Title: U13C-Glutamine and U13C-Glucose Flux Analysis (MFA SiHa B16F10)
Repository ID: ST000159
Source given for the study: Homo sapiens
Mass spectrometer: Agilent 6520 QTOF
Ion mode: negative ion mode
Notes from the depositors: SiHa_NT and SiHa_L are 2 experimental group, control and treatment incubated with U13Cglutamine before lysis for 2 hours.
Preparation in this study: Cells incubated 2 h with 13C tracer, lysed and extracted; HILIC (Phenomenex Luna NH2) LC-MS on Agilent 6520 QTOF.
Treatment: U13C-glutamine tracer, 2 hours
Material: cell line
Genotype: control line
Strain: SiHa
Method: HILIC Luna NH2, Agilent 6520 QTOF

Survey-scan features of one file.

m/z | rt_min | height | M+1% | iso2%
132.030 | 14.55 | 5.7e3 | - | -
95.962 | 14.57 | 5.7e3 | - | -
167.035 | 14.58 | 5.6e3 | - | -
168.043 | 14.60 | 5.0e4 | - | -
244.058 | 14.60 | 1.4e4 | - | -
461.112 | 14.60 | 6.9e3 | 18 | -
483.094 | 14.60 | 6.5e3 | 21 | 11
521.078 | 14.60 | 6.0e3 | 23 | 14
280.038 | 14.60 | 4.8e3 | - | -
242.080 | 14.62 | 4.5e4 | 9 | -
96.970 | 14.62 | 2.2e4 | - | -
278.047 | 14.62 | 1.4e4 | - | -
122.984 | 14.62 | 1.4e4 | - | -
78.960 | 14.62 | 1.1e4 | - | -
275.124 | 14.62 | 9.4e3 | 16 | -
123.993 | 14.62 | 4.6e3 | - | -
644.178 | 14.63 | 4.2e3 | 25 | 12
182.059 | 14.65 | 2.2e4 | 7 | -
511.123 | 15.07 | 4.2e3 | - | -
128.035 | 15.13 | 7.7e3 | 6 | -
309.083 | 15.15 | 1.3e4 | 32 | -
143.046 | 15.15 | 1.3e4 | 8 | -
254.077 | 15.15 | 6.4e3 | 17 | -
658.125 | 15.15 | 3.8e3 | - | -
306.077 | 15.17 | 1.1e6 | 13 | 6
228.099 | 15.17 | 6.1e3 | - | -
288.065 | 15.17 | 6.0e3 | 27 | -
160.007 | 15.17 | 4.2e3 | - | -
311.093 | 15.18 | 4.6e4 | 9 | 7
272.089 | 15.18 | 4.2e4 | 14 | 6
635.141 | 15.18 | 3.8e4 | 28 | 15
177.034 | 15.18 | 4.5e3 | - | -
679.105 | 15.18 | 4.3e3 | 31 | -
328.058 | 15.20 | 7.9e4 | 14 | 7
651.115 | 15.20 | 1.0e4 | 28 | 22
333.075 | 15.20 | 4.5e3 | - | -
657.123 | 15.22 | 1.1e4 | - | -
673.098 | 15.22 | 6.1e3 | 30 | 26
260.089 | 15.23 | 4.1e3 | - | -
350.040 | 15.25 | 1.2e4 | - | -
344.032 | 15.27 | 2.3e4 | - | -
660.131 | 15.27 | 1.5e4 | 34 | 25
318.077 | 15.27 | 4.4e3 | 18 | -
366.015 | 15.28 | 7.3e3 | - | -
353.049 | 15.35 | 2.5e5 | 22 | 7
375.031 | 15.38 | 6.2e3 | 25 | -
267.092 | 15.45 | 4.4e3 | - | -
245.113 | 15.53 | 3.9e3 | 18 | -
154.948 | 15.55 | 2.6e4 | - | -
173.958 | 15.55 | 5.0e3 | - | -
239.060 | 15.55 | 3.8e3 | - | -
232.924 | 15.57 | 1.1e4 | - | -
231.098 | 15.57 | 4.5e3 | - | -
202.070 | 15.60 | 4.7e3 | - | -
203.069 | 15.60 | 4.1e3 | 16 | -
136.937 | 15.62 | 6.3e3 | - | -
174.956 | 15.63 | 4.3e3 | - | -
172.958 | 15.65 | 4.2e4 | - | -
202.072 | 15.65 | 4.3e3 | - | -
188.057 | 15.67 | 1.4e4 | - | -
189.055 | 15.68 | 4.1e3 | - | -
174.042 | 15.72 | 1.0e5 | - | -
178.054 | 15.72 | 5.2e3 | - | -
130.053 | 15.73 | 1.5e4 | - | -
248.973 | 15.73 | 7.2e3 | - | -
161.047 | 15.75 | 1.7e4 | 12 | 9
248.978 | 15.80 | 7.8e3 | - | -
207.075 | 15.80 | 5.3e3 | - | -
116.969 | 15.80 | 4.8e3 | - | -
308.082 | 15.82 | 3.9e3 | - | -
210.035 | 15.83 | 8.0e3 | - | -
175.050 | 15.88 | 1.4e4 | - | -
613.144 | 15.90 | 7.1e3 | 31 | 10
121.037 | 15.90 | 5.9e3 | - | -
117.024 | 15.92 | 1.0e4 | - | -
248.981 | 15.92 | 7.6e3 | - | -
137.034 | 15.95 | 5.6e4 | - | -
133.021 | 15.97 | 9.8e4 | 8 | 13
115.011 | 15.97 | 2.4e4 | 9 | -
71.021 | 15.97 | 5.2e3 | - | -
136.031 | 15.98 | 1.2e4 | - | -
494.052 | 16.03 | 7.1e3 | - | -
666.014 | 16.07 | 1.2e4 | - | -
650.041 | 16.07 | 9.5e3 | 22 | -
636.049 | 16.07 | 4.6e3 | 40 | -
606.078 | 16.08 | 3.8e5 | 20 | 6
628.060 | 16.08 | 6.5e4 | 20 | 7
563.072 | 16.08 | 1.6e4 | 21 | -
644.033 | 16.10 | 4.4e4 | 20 | 14
302.540 | 16.10 | 3.4e4 | 21 | -
236.995 | 16.13 | 1.5e4 | - | -
681.989 | 16.13 | 4.7e3 | - | -
282.034 | 16.17 | 5.6e3 | - | -
587.032 | 16.18 | 1.5e4 | - | -
241.008 | 16.18 | 8.0e3 | 10 | -
568.059 | 16.18 | 3.8e3 | - | -
565.050 | 16.20 | 1.0e5 | 18 | 6
154.954 | 16.20 | 1.9e4 | - | -
240.005 | 16.20 | 3.8e3 | - | -
425.083 | 16.22 | 1.8e4 | 20 | 15
603.005 | 16.23 | 1.2e4 | 25 | 15
248.974 | 16.23 | 6.2e3 | - | -
318.984 | 16.23 | 3.7e3 | - | -
314.972 | 16.25 | 7.0e3 | 24 | 26
216.982 | 16.27 | 8.9e3 | 11 | 9
273.040 | 16.27 | 4.5e3 | - | -
404.045 | 16.30 | 4.6e3 | - | -
118.944 | 16.33 | 5.3e3 | - | -
252.911 | 16.35 | 5.4e3 | - | -
265.084 | 16.35 | 3.8e3 | 17 | -
289.036 | 16.37 | 5.7e3 | - | -
288.950 | 16.37 | 5.0e3 | - | -
290.870 | 16.37 | 4.1e3 | - | -
259.023 | 16.38 | 1.5e4 | 9 | -
134.918 | 16.38 | 5.1e3 | - | -
323.030 | 16.45 | 1.1e4 | 16 | -
346.056 | 16.55 | 2.2e4 | - | -
165.020 | 16.57 | 4.2e3 | - | -
121.030 | 16.58 | 4.4e3 | - | -
138.941 | 16.62 | 3.7e3 | - | -
116.962 | 16.63 | 4.6e3 | - | -
156.945 | 16.72 | 4.0e3 | - | -
194.937 | 16.73 | 5.1e3 | - | -
270.880 | 16.75 | 4.5e3 | - | -
650.102 | 16.83 | 4.0e3 | - | -
671.082 | 16.85 | 5.4e3 | 29 | 25
611.144 | 16.88 | 5.6e4 | 27 | 16
649.100 | 16.88 | 1.5e4 | - | -
633.125 | 16.88 | 9.9e3 | - | -
270.883 | 16.88 | 4.0e3 | - | -
687.055 | 16.88 | 3.9e3 | 31 | 37
305.068 | 16.90 | 1.2e4 | 30 | -
616.161 | 16.90 | 5.2e3 | 28 | -
272.089 | 16.98 | 4.1e3 | - | -
306.077 | 17.05 | 5.6e4 | - | -
308.076 | 17.07 | 4.7e3 | - | -
352.856 | 17.07 | 4.0e3 | - | -
292.891 | 17.08 | 5.4e3 | 29 | -
312.886 | 17.08 | 5.4e3 | - | -
216.926 | 17.08 | 4.0e3 | - | -
307.079 | 17.10 | 7.6e3 | - | -
252.923 | 17.10 | 6.3e3 | 12 | -
263.005 | 17.10 | 5.0e3 | 16 | -
234.914 | 17.12 | 1.2e4 | - | -
263.007 | 17.12 | 5.1e3 | 15 | -
78.960 | 17.12 | 3.8e3 | - | -
174.948 | 17.13 | 3.2e4 | - | -
176.936 | 17.13 | 4.5e3 | - | -
350.856 | 17.27 | 8.0e3 | 30 | -
274.881 | 17.28 | 8.1e3 | - | -
176.896 | 17.32 | 2.4e4 | - | -
196.906 | 17.35 | 1.5e4 | - | -
177.896 | 17.35 | 4.7e3 | - | -
194.906 | 17.37 | 1.6e5 | - | -
272.882 | 17.37 | 4.5e4 | 22 | -
195.906 | 17.37 | 2.7e4 | - | -
117.929 | 17.37 | 4.9e3 | - | -
116.929 | 17.40 | 3.6e4 | - | -
159.892 | 17.40 | 4.9e3 | - | -
310.989 | 17.40 | 4.2e3 | - | -
192.905 | 17.42 | 1.3e4 | - | -
310.992 | 17.45 | 4.0e3 | - | -
303.084 | 17.48 | 6.2e3 | - | -
220.887 | 17.73 | 5.9e3 | - | -
138.940 | 17.75 | 3.8e3 | - | -
422.088 | 17.82 | 4.2e3 | 20 | 13
275.017 | 17.97 | 6.2e3 | - | -
205.036 | 18.07 | 5.7e3 | 11 | -
616.982 | 18.07 | 5.0e3 | - | -
191.020 | 18.10 | 7.5e4 | 11 | 14
579.026 | 18.10 | 1.5e4 | 21 | 7
194.030 | 18.10 | 9.9e3 | - | -
402.994 | 18.10 | 3.9e3 | - | -
195.033 | 18.12 | 2.7e4 | - | -
742.067 | 18.12 | 3.8e3 | - | -
196.036 | 18.13 | 1.1e4 | - | -
111.009 | 18.13 | 5.8e3 | - | -
132.937 | 18.30 | 1.1e4 | - | -
212.911 | 18.38 | 4.1e3 | - | -
114.927 | 18.52 | 6.0e3 | - | -
1040.039 | 18.65 | 3.7e4 | 26 | -
981.019 | 18.65 | 3.5e4 | 21 | -
119.035 | 18.65 | 3.4e4 | 9 | -
805.984 | 18.65 | 2.8e4 | 17 | -
965.999 | 18.65 | 1.8e4 | 38 | -
955.971 | 18.65 | 1.3e4 | 23 | -
440.132 | 18.65 | 8.6e3 | - | -
982.995 | 18.65 | 6.8e3 | - | -
402.010 | 18.65 | 6.7e3 | - | -
1001.917 | 18.65 | 4.0e3 | - | -
999.919 | 18.65 | 3.9e3 | - | -
705.991 | 18.65 | 3.8e3 | - | -
188.903 | 18.67 | 6.5e3 | - | -
236.862 | 18.72 | 5.9e3 | - | -
248.870 | 18.73 | 6.4e3 | - | -
270.930 | 18.75 | 3.8e3 | - | -
402.995 | 18.83 | 1.9e4 | 14 | -
440.950 | 18.83 | 5.5e3 | 18 | 13
448.003 | 18.97 | 5.3e3 | 18 | -
426.022 | 18.98 | 6.2e4 | 14 | -
463.977 | 19.00 | 1.6e4 | 15 | 12
346.055 | 19.00 | 4.8e3 | - | -
358.018 | 19.35 | 1.5e4 | 13 | 12
395.973 | 19.35 | 4.6e3 | - | -
302.052 | 19.37 | 2.1e4 | 14 | 5
342.044 | 19.37 | 4.9e3 | - | -
240.051 | 19.38 | 5.6e3 | 16 | -
320.062 | 19.40 | 3.6e4 | 15 | 4
270.881 | 19.55 | 9.8e3 | - | -
210.914 | 19.62 | 1.3e4 | - | -
338.988 | 19.67 | 8.1e3 | - | -
233.924 | 19.78 | 5.3e3 | - | -
442.016 | 19.82 | 8.8e3 | - | -
371.539 | 20.07 | 4.1e3 | - | -
519.933 | 20.08 | 7.2e3 | - | -
481.976 | 20.10 | 1.7e4 | - | -
402.011 | 20.12 | 6.1e3 | - | -
323.028 | 20.22 | 4.4e3 | - | -
482.961 | 20.23 | 5.3e4 | 13 | -
558.874 | 20.23 | 5.4e3 | 23 | 21
306.076 | 20.25 | 4.1e4 | - | -
520.917 | 20.25 | 1.9e4 | - | -
504.942 | 20.25 | 8.2e3 | - | -
176.898 | 20.27 | 4.8e3 | - | -
402.995 | 20.28 | 1.8e4 | 14 | 6
542.900 | 20.28 | 5.9e3 | - | -
505.459 | 20.28 | 3.9e3 | - | -
307.079 | 20.30 | 6.5e3 | - | -
544.943 | 20.37 | 6.5e3 | - | -
158.926 | 20.37 | 3.9e3 | - | -
392.903 | 20.37 | 3.7e3 | 23 | -
346.055 | 20.40 | 1.1e4 | - | -
527.965 | 20.42 | 1.9e4 | - | -
545.943 | 20.42 | 5.2e3 | - | -
505.988 | 20.45 | 1.3e5 | 14 | 4
581.899 | 20.45 | 9.3e3 | 21 | -
134.047 | 20.45 | 5.9e3 | - | -
516.971 | 20.45 | 5.6e3 | - | -
449.104 | 20.45 | 4.6e3 | 20 | -
565.929 | 20.47 | 1.0e4 | 30 | 18
661.904 | 20.47 | 4.9e3 | - | -
535.949 | 20.47 | 3.7e3 | 42 | -
426.022 | 20.48 | 3.6e4 | 14 | 4
448.001 | 20.48 | 5.3e3 | - | -
547.944 | 20.48 | 4.3e3 | 27 | 61
528.964 | 20.48 | 4.0e3 | 55 | -
543.943 | 20.50 | 4.7e4 | - | -
263.475 | 20.50 | 6.2e3 | - | -
286.912 | 21.10 | 3.7e3 | - | -
1040.040 | 21.25 | 3.2e4 | 24 | -
119.036 | 21.25 | 2.8e4 | 7 | -
805.985 | 21.25 | 2.0e4 | 19 | -
965.999 | 21.25 | 1.4e4 | 36 | -
982.998 | 21.25 | 5.3e3 | - | -
559.938 | 21.42 | 5.0e3 | 18 | -
521.982 | 21.43 | 1.8e4 | 16 | 6
196.906 | 21.43 | 4.6e3 | - | -
176.895 | 21.45 | 4.5e3 | - | -
442.016 | 21.47 | 8.5e3 | 17 | -
551.193 | 22.43 | 7.8e3 | 57 | -
194.911 | 22.98 | 1.3e4 | - | -
413.863 | 23.13 | 4.0e3 | - | -
615.717 | 23.17 | 3.8e3 | 69 | -
440.872 | 23.37 | 1.2e4 | - | -
257.924 | 23.50 | 4.9e3 | - | -
380.905 | 23.52 | 4.6e3 | - | -
518.849 | 23.55 | 1.4e4 | - | -
119.036 | 23.65 | 2.7e4 | 5 | -
1040.038 | 23.65 | 7.6e3 | 29 | -
519.849 | 23.75 | 5.9e3 | - | -
499.842 | 23.75 | 3.7e3 | - | -
413.861 | 23.77 | 4.1e3 | - | -
517.851 | 23.90 | 7.4e3 | - | -
520.847 | 23.92 | 4.2e3 | - | -
441.872 | 24.03 | 4.5e3 | - | -
439.875 | 24.07 | 6.2e3 | - | -
500.839 | 24.12 | 8.0e3 | - | -
577.819 | 24.50 | 5.7e3 | - | -
258.921 | 24.55 | 1.8e4 | - | -
194.934 | 24.80 | 6.0e3 | - | -
413.857 | 24.83 | 4.2e3 | - | -
638.782 | 24.97 | 5.0e3 | - | -
580.814 | 25.00 | 4.5e3 | - | -
194.920 | 25.08 | 7.3e3 | - | -
194.906 | 25.12 | 7.9e3 | - | -
186.973 | 25.13 | 3.8e3 | - | -
257.924 | 25.27 | 5.0e3 | - | -
194.936 | 25.32 | 6.0e3 | 14 | -
413.858 | 25.65 | 4.2e3 | - | -
536.807 | 25.82 | 6.6e3 | - | -
194.936 | 25.82 | 5.7e3 | - | -
413.860 | 25.82 | 4.5e3 | - | -
414.874 | 25.87 | 1.6e4 | - | -
398.863 | 25.98 | 1.5e4 | - | -
534.808 | 26.07 | 1.9e4 | - | -
194.935 | 26.15 | 6.3e3 | - | -
579.816 | 26.15 | 6.1e3 | - | -
475.842 | 26.20 | 1.7e4 | - | -
656.792 | 26.23 | 5.7e3 | - | -
455.835 | 26.25 | 4.1e3 | - | -
174.956 | 26.27 | 1.6e4 | - | -
578.816 | 26.27 | 1.3e4 | - | -
194.906 | 26.27 | 7.8e3 | - | -
474.842 | 26.28 | 4.6e4 | - | -
552.818 | 26.28 | 6.2e3 | 45 | -
476.840 | 26.32 | 1.3e4 | 29 | -
456.832 | 26.33 | 1.6e4 | 40 | -
259.921 | 26.35 | 3.8e3 | - | -
413.858 | 26.38 | 5.0e3 | - | -
473.845 | 26.42 | 1.1e4 | - | -
535.808 | 26.42 | 8.7e3 | - | -
458.830 | 26.43 | 5.0e3 | - | -
416.873 | 26.45 | 3.9e3 | - | -
318.888 | 26.55 | 6.7e3 | - | -
194.936 | 26.55 | 5.7e3 | - | -
533.812 | 26.55 | 5.0e3 | - | -
194.905 | 26.57 | 8.1e3 | 18 | -
156.946 | 26.58 | 1.0e4 | 6 | -
1040.044 | 26.60 | 2.7e4 | 28 | -
805.987 | 26.60 | 2.1e4 | 18 | -
966.005 | 26.60 | 1.5e4 | - | -
594.776 | 26.60 | 4.7e3 | - | -
983.005 | 26.60 | 4.2e3 | - | -
396.865 | 26.63 | 6.4e4 | 31 | -
335.902 | 26.63 | 2.4e4 | - | -
338.896 | 26.63 | 1.7e4 | - | -
395.868 | 26.63 | 1.6e4 | - | -
172.958 | 26.65 | 1.8e5 | - | -
336.898 | 26.67 | 9.6e4 | - | -
136.937 | 26.70 | 2.9e4 | - | -
1040.037 | 26.70 | 2.7e4 | 25 | -
965.998 | 26.70 | 1.3e4 | 38 | -
415.874 | 26.70 | 4.9e3 | - | -
982.994 | 26.70 | 4.5e3 | - | -
337.898 | 26.75 | 2.3e4 | - | -
173.957 | 26.80 | 2.0e4 | - | -
155.947 | 26.80 | 1.2e4 | - | -
430.834 | 26.80 | 7.4e3 | - | -
412.824 | 26.82 | 1.2e4 | - | -
294.889 | 26.83 | 1.1e4 | - | -
490.801 | 26.83 | 4.6e3 | 47 | -
154.947 | 26.85 | 1.2e5 | - | -
310.902 | 26.85 | 2.5e4 | 22 | 22
370.868 | 26.85 | 2.0e4 | 27 | 23
352.858 | 26.85 | 1.8e4 | 27 | 23
274.881 | 26.85 | 1.1e4 | - | -
292.891 | 26.87 | 6.4e4 | - | -
232.924 | 26.87 | 5.8e4 | - | -
233.924 | 26.87 | 8.9e3 | - | -
234.922 | 26.87 | 8.1e3 | 14 | -
214.913 | 26.87 | 4.6e3 | - | -
293.891 | 26.88 | 1.3e4 | - | -
194.924 | 26.97 | 3.9e3 | - | -
235.182 | 27.17 | 1.1e4 | - | -
433.294 | 27.18 | 3.8e3 | - | -
289.058 | 27.22 | 2.4e4 | 22 | -
93.036 | 27.22 | 2.1e4 | 8 | -
211.080 | 27.23 | 4.4e4 | 16 | 7
59.015 | 27.23 | 3.0e4 | 3 | -
271.101 | 27.25 | 5.1e4 | 21 | 6
227.202 | 27.32 | 1.2e4 | 19 | -
439.114 | 27.33 | 3.9e3 | - | -
265.149 | 27.35 | 6.0e4 | 15 | 7
255.234 | 27.40 | 5.3e3 | 27 | -
285.099 | 27.45 | 3.1e4 | 24 | 10
345.116 | 27.45 | 7.3e3 | 25 | -
194.907 | 27.55 | 4.6e3 | - | -
283.264 | 27.60 | 7.0e3 | 22 | -
543.100 | 27.72 | 1.0e4 | - | -
359.118 | 27.72 | 5.8e3 | - | -
405.156 | 27.78 | 1.6e5 | 31 | 12
544.101 | 27.78 | 4.4e3 | - | -
465.170 | 27.80 | 3.4e4 | 34 | 16
248.974 | 27.80 | 3.9e3 | - | -
441.132 | 27.82 | 3.6e4 | 32 | 47
479.175 | 28.15 | 7.8e3 | 45 | 24
474.842 | 28.17 | 1.2e4 | 41 | 32
395.868 | 28.18 | 4.3e3 | - | -
286.912 | 28.27 | 6.4e3 | 15 | -
456.832 | 28.32 | 4.7e3 | - | -
396.865 | 28.35 | 1.8e4 | 33 | -
534.809 | 28.35 | 5.0e3 | - | -
263.005 | 28.40 | 1.1e4 | - | -
414.873 | 28.45 | 4.4e3 | - | -
332.270 | 28.55 | 6.9e3 | - | -
398.863 | 28.55 | 4.3e3 | 24 | -
331.268 | 28.62 | 2.7e4 | - | -
391.289 | 28.63 | 2.9e4 | 26 | 9
409.244 | 28.72 | 5.3e3 | - | -
599.232 | 28.73 | 2.1e4 | 49 | 25
635.208 | 28.75 | 8.3e3 | 50 | 52
744.554 | 29.43 | 5.4e3 | 52 | 18
329.288 | 29.53 | 7.2e3 | - | -
389.309 | 29.58 | 2.1e4 | - | -
390.311 | 29.67 | 6.4e3 | - | -
210.926 | 29.78 | 4.2e3 | - | -
210.926 | 32.70 | 3.8e3 | - | -
417.072 | 32.92 | 1.3e4 | - | -
435.083 | 32.92 | 4.4e3 | 36 | -
326.031 | 32.92 | 4.2e3 | 27 | -
